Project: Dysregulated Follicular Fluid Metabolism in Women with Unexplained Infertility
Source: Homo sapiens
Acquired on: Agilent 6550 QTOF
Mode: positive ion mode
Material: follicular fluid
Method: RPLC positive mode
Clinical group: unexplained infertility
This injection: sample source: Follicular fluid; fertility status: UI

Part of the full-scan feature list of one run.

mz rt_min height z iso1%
137.0679 19.87 1.3e3 - -
110.0699 19.87 1.2e3 - -
162.0518 19.87 7.3e2 - -
227.0757 19.87 4.0e2 - -
223.0905 19.87 3.2e2 - -
147.0448 19.89 1.5e3 - -
181.0834 19.89 8.0e2 - -
187.0622 19.89 6.3e2 - -
233.0780 19.89 4.9e2 - -
218.0219 19.89 3.9e2 - -
149.0691 19.93 8.5e2 - -
240.0827 19.93 5.1e2 - -
141.0902 19.93 4.6e2 - -
195.0365 19.93 3.4e2 - -
125.0591 19.95 6.0e2 - -
201.0724 19.95 4.4e2 - -
207.0989 19.96 4.1e2 - -
198.0934 19.96 3.4e2 - -
123.0431 19.98 5.8e2 - -
101.0789 19.98 4.9e2 - -
107.5443 19.98 4.1e2 - -
284.2927 19.98 3.4e2 - -
128.1061 20.00 4.5e2 - -
153.0534 20.00 4.0e2 - -
105.0333 20.00 2.8e2 - -
202.0446 20.00 2.7e2 - -
211.1312 20.00 2.6e2 - -
189.0672 20.01 3.6e2 - -
317.2450 20.01 3.2e2 - -
542.5902 20.03 3.3e2 - -
147.0449 20.06 1.4e3 - -
134.0595 20.06 4.7e2 - -
215.0878 20.06 4.3e2 - -
221.1132 20.06 3.8e2 - -
198.1220 20.06 3.2e2 - -
149.0625 20.08 8.8e2 - -
237.1460 20.08 4.0e2 - -
182.0640 20.08 3.0e2 - -
112.9687 20.10 4.4e2 - -
227.0757 20.10 3.8e2 - -
